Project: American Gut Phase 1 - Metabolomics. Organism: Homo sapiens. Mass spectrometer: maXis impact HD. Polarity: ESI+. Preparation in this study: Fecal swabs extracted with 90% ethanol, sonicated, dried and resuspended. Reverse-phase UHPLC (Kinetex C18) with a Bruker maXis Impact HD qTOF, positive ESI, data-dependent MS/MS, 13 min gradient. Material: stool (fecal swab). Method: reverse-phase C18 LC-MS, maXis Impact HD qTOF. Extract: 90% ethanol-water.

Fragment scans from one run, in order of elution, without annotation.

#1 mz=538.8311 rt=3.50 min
80.055[199],
89.060[999],
124.081[288],
133.086[894],
155.100[335],
177.113[921],
199.127[225],
221.138[368],
243.148[180],
265.162[229]

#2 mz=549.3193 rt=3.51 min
89.059[999],
133.084[993],
166.091[341],
177.112[439],
188.105[368],
199.123[221],
221.138[227],
232.131[278],
254.142[243],
549.324[212]

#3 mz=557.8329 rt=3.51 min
89.060[999],
133.085[779],
144.080[478],
177.114[330],
188.104[227],
210.110[217],
232.131[212],
254.140[269],
549.318[343],
549.826[310]

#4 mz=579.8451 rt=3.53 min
89.061[356],
133.087[919],
144.078[316],
177.112[532],
188.105[301],
193.051[524],
232.132[314],
571.339[811],
571.830[367],
579.846[999]

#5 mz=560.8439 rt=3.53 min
89.059[999],
90.063[79],
102.069[117],
133.085[715],
155.097[152],
177.113[545],
199.124[218],
221.138[350],
243.147[114],
265.167[117]

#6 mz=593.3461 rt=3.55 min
89.059[628],
133.085[999],
144.075[166],
166.091[224],
177.112[367],
210.115[189],
221.136[162],
243.152[157],
254.144[215],
589.813[189]

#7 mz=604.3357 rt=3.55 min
89.060[46],
133.084[133],
144.077[34],
177.113[59],
232.133[28],
593.342[80],
593.843[54],
601.856[130],
602.370[56],
604.337[999]

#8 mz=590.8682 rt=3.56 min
87.047[187],
89.060[999],
133.085[977],
144.078[173],
166.091[229],
177.113[680],
199.127[185],
210.114[196],
221.137[368],
589.318[592]

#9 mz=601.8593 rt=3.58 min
89.061[787],
102.068[214],
124.080[194],
133.085[999],
146.091[250],
155.100[203],
177.112[689],
199.125[203],
221.137[413],
243.158[181]

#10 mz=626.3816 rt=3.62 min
89.060[252],
133.086[257],
177.112[147],
199.126[61],
221.137[130],
243.154[56],
245.935[55],
265.161[54],
623.032[999],
624.036[313]

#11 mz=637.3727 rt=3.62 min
87.045[172],
89.059[589],
133.085[999],
177.113[192],
221.138[212],
232.132[199],
254.145[230],
276.158[182],
634.336[160],
634.897[182]

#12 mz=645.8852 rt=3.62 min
89.059[310],
133.084[661],
177.112[201],
188.105[175],
276.156[186],
637.369[325],
643.403[378],
643.910[262],
644.012[251],
645.884[999]

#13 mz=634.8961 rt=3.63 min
89.060[714],
133.085[999],
177.112[913],
188.102[160],
210.116[223],
221.136[234],
232.129[188],
254.142[168],
633.288[174],
633.321[166]

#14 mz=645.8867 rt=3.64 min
87.047[236],
89.060[999],
133.086[999],
177.113[498],
199.127[239],
221.142[341],
309.192[223],
643.915[243],
644.007[297],
645.891[641]

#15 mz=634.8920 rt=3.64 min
89.058[411],
103.037[155],
133.085[999],
144.079[157],
177.110[152],
188.100[172],
210.115[160],
243.149[179],
633.354[206],
634.891[145]

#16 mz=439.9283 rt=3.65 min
80.055[322],
89.059[999],
102.066[144],
133.086[444],
134.088[255],
146.094[161],
177.117[198],
188.107[183],
393.220[188],
437.231[183]

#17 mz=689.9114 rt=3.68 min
89.062[250],
117.092[426],
133.088[471],
177.113[902],
221.138[227],
232.130[431],
678.917[335],
687.433[863],
687.943[732],
689.918[999]

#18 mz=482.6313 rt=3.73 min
89.059[999],
102.067[218],
107.073[146],
133.083[684],
144.075[208],
155.096[240],
166.088[270],
177.117[203],
188.107[228],
215.125[221]

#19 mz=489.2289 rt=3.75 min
80.055[118],
87.042[210],
89.058[603],
102.068[162],
131.069[160],
133.084[594],
146.092[164],
177.110[495],
319.130[121],
489.233[999]

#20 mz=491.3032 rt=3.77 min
89.060[999],
90.063[215],
102.068[652],
124.083[203],
133.085[605],
155.097[347],
177.113[588],
199.127[259],
243.151[185],
489.227[552]

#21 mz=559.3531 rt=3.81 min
133.087[86],
215.128[999],
216.131[135],
259.155[244],
303.182[90],
347.210[81],
523.313[205],
541.319[197],
542.325[92],
559.347[111]

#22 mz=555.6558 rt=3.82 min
177.113[155],
215.127[999],
216.135[141],
221.139[251],
303.182[166],
435.264[88],
523.318[248],
524.313[88],
541.328[135],
542.321[100]

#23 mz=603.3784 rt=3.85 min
89.061[79],
133.086[119],
215.127[999],
216.133[116],
259.150[119],
303.180[109],
347.207[67],
567.339[108],
585.349[151],
603.379[183]

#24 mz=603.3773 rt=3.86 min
89.061[52],
133.083[92],
215.128[999],
216.129[65],
259.153[59],
303.178[127],
435.262[44],
567.345[122],
585.343[158],
603.384[138]

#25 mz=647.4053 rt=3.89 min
89.059[194],
133.086[109],
197.119[103],
215.129[999],
216.130[134],
259.154[87],
303.180[237],
611.360[103],
629.374[178],
647.403[213]

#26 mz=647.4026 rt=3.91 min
89.059[111],
133.085[122],
215.128[999],
216.137[103],
259.155[129],
303.181[142],
347.212[127],
611.363[177],
629.373[226],
647.401[375]

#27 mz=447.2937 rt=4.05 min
85.110[35],
89.058[30],
149.022[34],
193.049[45],
194.051[36],
237.074[45],
337.210[36],
427.241[41],
429.116[67],
447.296[999]

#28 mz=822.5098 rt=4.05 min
215.128[770],
241.141[178],
303.180[233],
347.199[116],
399.212[124],
408.308[153],
427.268[124],
733.508[145],
743.040[113],
822.512[999]

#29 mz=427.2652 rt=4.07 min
102.029[101],
117.093[359],
121.059[101],
171.991[101],
285.060[116],
367.220[125],
425.181[426],
425.227[243],
425.321[153],
427.265[999]

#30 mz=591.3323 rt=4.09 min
89.057[88],
133.086[195],
190.117[69],
221.137[148],
242.139[69],
319.211[64],
383.200[66],
534.193[66],
589.318[115],
591.331[999]

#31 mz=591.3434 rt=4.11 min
89.061[169],
133.084[244],
146.095[73],
199.133[125],
221.132[106],
243.153[79],
399.726[75],
483.744[83],
562.131[85],
591.336[999]

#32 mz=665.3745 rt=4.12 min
83.045[59],
177.110[111],
208.076[59],
299.134[65],
337.235[69],
371.100[63],
376.207[63],
537.177[69],
550.981[63],
665.378[999]

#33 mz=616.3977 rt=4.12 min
243.945[599],
245.936[999],
285.955[439],
287.948[625],
289.939[417],
393.969[443],
413.979[947],
475.992[430],
540.004[747],
558.024[417]

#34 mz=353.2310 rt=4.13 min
95.084[103],
131.083[64],
133.091[75],
159.117[122],
229.055[79],
247.938[64],
255.204[66],
293.128[101],
351.238[77],
353.229[999]

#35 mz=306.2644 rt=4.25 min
203.028[41],
214.218[109],
244.229[151],
258.246[141],
259.246[48],
264.038[53],
275.907[36],
286.244[36],
304.247[37],
306.264[999]

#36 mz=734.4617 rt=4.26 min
267.173[69],
295.207[63],
313.215[256],
314.220[49],
341.211[220],
342.210[45],
359.220[999],
360.222[215],
361.231[44],
381.205[839]

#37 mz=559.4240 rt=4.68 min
89.063[261],
117.090[469],
175.131[429],
251.184[295],
291.215[429],
341.215[255],
467.518[221],
491.489[268],
541.397[999],
542.391[275]

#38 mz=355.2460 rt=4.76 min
98.061[66],
109.089[68],
131.084[60],
240.204[72],
324.009[64],
337.185[62],
338.194[66],
353.175[64],
353.229[124],
355.249[999]

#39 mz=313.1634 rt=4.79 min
172.131[79],
175.108[63],
177.127[91],
191.175[85],
209.113[60],
255.105[110],
293.219[101],
296.231[79],
311.167[66],
313.164[999]

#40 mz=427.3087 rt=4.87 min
89.060[18],
133.084[22],
171.137[999],
172.141[96],
409.281[176],
410.287[32],
427.306[15]

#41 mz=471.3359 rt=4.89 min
89.059[31],
133.087[35],
171.138[999],
172.140[102],
173.145[13],
177.109[13],
453.306[151],
454.309[32],
469.209[16],
471.336[40]

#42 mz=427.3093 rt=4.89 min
89.059[26],
131.119[13],
133.089[18],
143.031[17],
171.138[999],
172.142[116],
177.110[20],
369.966[12],
409.279[137],
410.277[43]

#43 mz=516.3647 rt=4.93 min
89.060[36],
133.086[28],
171.138[999],
172.141[119],
173.144[18],
177.111[24],
215.166[15],
497.332[185],
498.335[67],
514.357[199]

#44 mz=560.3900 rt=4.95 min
89.059[46],
133.086[39],
171.138[999],
172.141[96],
177.111[13],
419.222[15],
541.359[149],
542.362[50],
558.386[351],
560.395[16]

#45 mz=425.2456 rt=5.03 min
89.061[147],
117.124[84],
127.110[77],
133.089[162],
171.137[999],
177.109[140],
210.122[87],
422.736[82],
423.196[164],
425.243[792]

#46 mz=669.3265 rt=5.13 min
85.103[98],
185.132[168],
254.145[156],
259.142[110],
283.235[98],
357.147[999],
358.161[226],
437.194[203],
454.129[130],
666.196[101]

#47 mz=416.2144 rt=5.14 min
85.029[24],
95.088[20],
103.051[20],
107.083[34],
119.085[999],
120.088[121],
129.054[25],
133.064[24],
135.079[183],
147.066[21]

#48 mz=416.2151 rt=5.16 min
107.086[19],
111.044[23],
119.085[999],
120.088[96],
129.053[35],
133.062[30],
135.080[137],
136.084[36],
281.139[33],
391.146[16]

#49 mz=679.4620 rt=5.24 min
162.134[15],
199.108[15],
290.268[23],
353.180[24],
369.111[17],
423.173[26],
557.289[15],
559.262[16],
677.415[24],
679.461[999]

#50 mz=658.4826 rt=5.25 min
115.077[127],
117.091[999],
175.136[428],
177.114[159],
233.178[378],
234.169[156],
291.214[384],
483.362[146],
655.339[242],
656.340[150]

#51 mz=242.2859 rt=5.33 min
123.117[749],
149.133[937],
153.127[843],
175.073[749],
190.959[999]

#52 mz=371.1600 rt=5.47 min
129.074[98],
130.998[109],
133.101[72],
135.117[109],
142.084[77],
328.201[98],
329.197[56],
345.221[56],
347.212[61],
371.165[999]

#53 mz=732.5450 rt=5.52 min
131.072[216],
183.117[197],
233.172[202],
251.182[211],
297.190[192],
305.878[230],
371.158[259],
371.214[250],
729.323[235],
732.552[999]

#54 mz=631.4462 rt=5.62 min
89.059[69],
133.086[69],
177.113[34],
199.169[999],
200.173[101],
201.174[24],
463.251[24],
613.417[118],
614.423[29],
631.448[136]

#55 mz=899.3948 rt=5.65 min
131.086[143],
673.746[150],
719.349[143],
779.335[140],
818.392[160],
820.594[163],
839.361[309],
840.367[163],
897.415[547],
899.383[999]

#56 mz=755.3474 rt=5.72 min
453.259[91],
513.293[107],
633.316[123],
635.316[208],
693.339[254],
694.349[103],
695.324[229],
696.334[106],
753.368[759],
755.351[999]

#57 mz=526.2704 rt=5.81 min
121.102[192],
133.097[147],
147.118[239],
203.178[196],
204.185[189],
345.202[403],
405.225[704],
465.244[999],
523.285[235],
526.271[998]

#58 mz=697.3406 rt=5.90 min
517.277[158],
577.294[401],
635.341[330],
637.323[580],
693.439[434],
694.348[206],
694.444[319],
695.359[901],
695.446[181],
697.348[999]

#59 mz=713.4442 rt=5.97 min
133.084[37],
254.152[33],
371.160[36],
530.279[39],
650.326[57],
651.371[36],
709.345[52],
710.342[180],
711.342[105],
713.446[999]

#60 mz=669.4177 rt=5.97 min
123.119[43],
133.088[47],
297.236[48],
313.263[40],
433.299[45],
607.309[50],
622.421[40],
666.404[55],
667.333[161],
669.419[999]

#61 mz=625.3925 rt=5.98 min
245.937[40],
246.921[30],
331.952[33],
393.970[41],
477.988[43],
540.006[100],
558.015[40],
622.029[999],
623.032[285],
625.392[78]

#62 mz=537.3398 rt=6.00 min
133.084[38],
227.205[29],
287.155[24],
358.216[23],
387.437[25],
417.215[30],
457.347[33],
477.238[59],
490.320[30],
537.340[999]

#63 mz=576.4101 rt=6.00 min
89.057[356],
133.085[324],
149.024[893],
177.111[210],
193.049[847],
233.185[224],
385.087[192],
386.094[264],
559.383[253],
576.413[999]

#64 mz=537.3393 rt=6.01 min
94.986[36],
210.114[32],
298.053[36],
341.335[47],
417.226[67],
419.231[36],
419.285[43],
534.369[33],
535.287[85],
537.339[999]

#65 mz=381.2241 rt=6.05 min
179.084[30],
297.165[44],
321.203[247],
322.198[29],
341.217[62],
359.250[87],
360.228[27],
365.313[27],
379.217[28],
381.227[999]

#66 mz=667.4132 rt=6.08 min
89.062[287],
133.084[967],
175.094[330],
177.110[733],
291.228[287],
311.208[298],
407.199[283],
665.426[446],
665.760[400],
667.410[999]

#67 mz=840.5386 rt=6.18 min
89.060[12],
227.201[15],
228.203[18],
639.358[22],
836.588[16],
837.509[32],
838.006[37],
838.507[25],
839.010[12],
840.538[999]

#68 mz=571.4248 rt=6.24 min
89.059[45],
133.086[41],
177.111[25],
227.200[999],
228.204[149],
229.207[16],
375.200[10],
553.395[127],
554.397[37],
571.424[67]

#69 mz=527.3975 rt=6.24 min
89.060[32],
133.086[44],
177.111[17],
227.201[999],
228.204[164],
229.206[15],
331.173[12],
509.368[142],
510.373[37],
527.397[42]

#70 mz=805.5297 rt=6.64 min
89.058[107],
133.093[94],
175.096[65],
183.117[57],
271.246[72],
507.278[57],
729.407[91],
802.540[65],
804.007[68],
805.525[999]

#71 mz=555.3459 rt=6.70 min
79.056[99],
133.087[104],
171.137[108],
227.203[102],
255.231[412],
256.235[125],
257.228[218],
552.864[88],
553.330[265],
555.346[999]

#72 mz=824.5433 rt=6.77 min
256.236[15],
595.328[28],
820.597[18],
824.544[999]

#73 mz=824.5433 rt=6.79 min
255.232[22],
256.233[19],
595.331[23],
820.596[24],
824.542[999]

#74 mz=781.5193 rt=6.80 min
551.304[14],
779.513[999],
781.520[110]

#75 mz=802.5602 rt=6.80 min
89.060[63],
133.086[89],
177.111[42],
221.137[16],
255.232[999],
256.236[171],
387.310[22],
798.497[16],
799.499[18],
802.565[68]

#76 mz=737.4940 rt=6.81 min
735.488[999],
737.494[105]

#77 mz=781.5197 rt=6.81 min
779.514[999],
781.521[115]

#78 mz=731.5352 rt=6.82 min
89.059[55],
133.085[66],
177.113[29],
255.232[999],
256.235[171],
257.236[21],
507.278[20],
713.505[99],
714.508[32],
731.536[280]

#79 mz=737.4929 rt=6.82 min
507.278[12],
735.488[999],
737.494[104]

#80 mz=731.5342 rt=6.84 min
89.059[49],
133.085[55],
177.111[27],
255.232[999],
256.236[190],
257.236[21],
507.279[26],
713.506[65],
714.504[16],
731.534[164]

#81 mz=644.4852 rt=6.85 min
89.060[42],
133.086[46],
255.232[999],
256.236[187],
257.238[21],
419.225[31],
625.451[110],
626.455[35],
642.479[363],
644.486[33]

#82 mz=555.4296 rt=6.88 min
89.060[28],
133.086[33],
177.112[14],
255.232[999],
256.235[182],
257.238[14],
331.173[21],
537.398[153],
538.402[39],
555.430[70]

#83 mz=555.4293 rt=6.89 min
89.059[27],
133.086[29],
177.111[15],
255.232[999],
256.236[170],
257.238[21],
537.401[208],
538.404[69],
539.407[13],
555.429[85]

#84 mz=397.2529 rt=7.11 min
83.080[85],
101.100[104],
133.065[71],
145.099[110],
180.963[99],
215.145[93],
218.980[82],
281.133[82],
395.364[113],
397.253[999]

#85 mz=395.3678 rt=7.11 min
115.067[435],
149.127[419],
173.130[451],
194.112[532],
199.133[467],
227.197[919],
271.147[435],
291.072[483],
307.164[435],
395.371[999]

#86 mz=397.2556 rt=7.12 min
91.053[75],
135.116[64],
149.132[94],
161.129[84],
175.158[73],
188.110[73],
217.191[73],
253.141[123],
320.208[68],
397.256[999]

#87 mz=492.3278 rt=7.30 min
89.059[64],
133.085[78],
166.091[40],
199.125[50],
239.244[103],
283.261[999],
284.267[225],
285.263[35],
377.236[34],
435.313[36]

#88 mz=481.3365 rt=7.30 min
87.043[56],
89.060[173],
131.070[31],
133.085[206],
155.099[56],
177.115[145],
221.137[78],
239.238[29],
283.263[999],
284.266[162]

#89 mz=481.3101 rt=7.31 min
89.059[131],
95.085[31],
133.085[266],
155.097[48],
177.112[127],
239.241[48],
266.174[28],
283.264[999],
284.265[207],
481.307[912]

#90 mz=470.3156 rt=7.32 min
89.059[62],
109.102[29],
123.117[34],
144.075[40],
210.117[64],
283.264[999],
284.264[204],
329.729[30],
421.239[35],
470.316[207]

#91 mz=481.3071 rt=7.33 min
89.059[74],
133.086[118],
177.111[79],
199.171[34],
239.236[46],
283.263[572],
284.267[80],
285.272[23],
479.332[22],
481.307[999]

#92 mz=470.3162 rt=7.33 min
85.100[31],
89.059[64],
95.087[39],
109.101[39],
133.084[51],
239.236[44],
283.262[999],
284.264[167],
377.219[26],
470.315[114]

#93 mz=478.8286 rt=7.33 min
89.060[198],
98.988[38],
133.085[232],
144.076[40],
177.109[63],
283.262[999],
284.265[168],
285.271[55],
362.223[45],
470.820[69]

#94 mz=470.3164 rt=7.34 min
83.084[67],
89.060[90],
133.082[52],
166.087[45],
221.226[51],
239.239[87],
283.264[999],
284.267[230],
285.274[62],
470.316[207]

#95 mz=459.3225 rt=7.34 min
87.046[42],
89.060[170],
124.079[62],
133.085[265],
177.112[89],
188.106[42],
221.136[34],
283.261[999],
284.266[303],
457.348[39]

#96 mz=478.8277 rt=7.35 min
89.061[157],
97.102[78],
98.983[125],
210.186[73],
255.231[129],
283.263[999],
284.269[94],
351.208[125],
356.292[94],
377.225[132]

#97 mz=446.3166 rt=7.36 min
89.061[110],
123.115[129],
183.172[96],
188.101[89],
221.226[77],
254.144[103],
283.263[999],
284.267[183],
327.217[82],
444.769[129]

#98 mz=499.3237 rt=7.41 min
89.062[154],
109.108[111],
166.098[103],
171.140[70],
177.111[126],
266.173[93],
271.147[75],
389.356[73],
497.313[86],
499.322[999]

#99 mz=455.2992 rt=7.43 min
98.983[185],
109.093[130],
127.081[71],
328.797[62],
381.335[62],
396.237[88],
400.165[78],
445.100[91],
453.316[126],
455.293[999]

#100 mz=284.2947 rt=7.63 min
117.029[105],
121.100[70],
133.088[86],
139.108[67],
188.857[99],
231.889[92],
247.212[73],
247.239[70],
258.162[76],
284.297[999]

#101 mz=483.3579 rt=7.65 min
89.057[94],
107.092[45],
111.079[30],
166.088[59],
177.110[35],
208.068[31],
313.196[36],
459.317[35],
481.348[999],
483.362[138]

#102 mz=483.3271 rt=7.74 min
87.045[36],
95.087[35],
149.130[36],
178.992[43],
193.124[39],
290.262[35],
313.270[39],
481.180[39],
481.350[999],
483.326[392]

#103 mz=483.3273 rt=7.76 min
117.090[82],
149.130[91],
175.139[168],
177.172[91],
351.694[106],
411.230[112],
415.277[94],
480.320[97],
481.262[268],
481.351[999]

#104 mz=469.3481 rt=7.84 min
81.063[64],
109.101[64],
151.117[74],
171.140[125],
199.150[62],
227.200[113],
466.533[131],
467.328[97],
467.535[72],
469.351[999]

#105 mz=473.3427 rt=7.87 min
81.074[42],
87.045[51],
89.059[249],
133.086[263],
134.094[43],
177.112[117],
227.201[110],
311.295[999],
312.302[330],
471.335[45]

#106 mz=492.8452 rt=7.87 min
89.059[194],
133.061[33],
133.085[125],
134.092[28],
155.096[32],
177.115[67],
227.198[35],
283.167[31],
311.295[999],
312.297[218]

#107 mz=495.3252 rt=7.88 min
89.059[122],
102.071[57],
117.091[45],
133.085[142],
177.111[116],
178.114[60],
311.295[997],
312.298[285],
477.401[53],
495.324[999]

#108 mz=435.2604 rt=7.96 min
85.104[170],
89.059[85],
98.985[999],
113.130[82],
116.951[100],
155.009[82],
197.013[91],
204.013[112],
246.042[94],
251.035[97]

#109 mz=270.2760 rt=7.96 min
96.088[107],
197.191[67],
215.132[79],
235.237[99],
250.110[83],
270.278[999]

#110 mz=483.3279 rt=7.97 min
89.060[120],
111.116[85],
156.136[79],
167.131[113],
227.156[79],
287.273[79],
303.303[85],
362.272[132],
481.362[151],
483.332[999]

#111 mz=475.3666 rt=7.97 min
81.071[25],
131.033[29],
260.925[30],
283.263[114],
288.065[26],
311.295[999],
312.297[309],
313.295[87],
399.319[30],
473.317[36]

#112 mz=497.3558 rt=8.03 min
89.058[111],
95.082[164],
98.983[287],
101.059[123],
231.083[102],
256.252[90],
311.244[102],
311.295[999],
449.494[94],
495.586[131]

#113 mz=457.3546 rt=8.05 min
209.978[74],
237.191[84],
270.232[67],
311.295[999],
312.297[179],
405.361[64],
411.357[64],
439.345[64]

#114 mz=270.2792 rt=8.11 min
83.084[64],
270.279[999]

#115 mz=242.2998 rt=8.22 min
85.101[999],
121.099[230],
180.171[194],
224.174[221],
224.877[177]

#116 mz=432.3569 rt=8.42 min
98.984[999],
178.104[107],
180.991[113],
181.089[120],
191.108[242],
192.106[103],
197.004[136],
325.320[162],
430.373[103],
432.357[145]

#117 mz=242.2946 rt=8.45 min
81.069[777],
85.101[999],
223.213[629],
226.177[703]

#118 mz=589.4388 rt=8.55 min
115.112[618],
117.090[946],
175.131[258],
227.200[999],
228.209[262],
233.178[139],
310.303[156],
311.287[217],
547.485[164],
587.389[131]
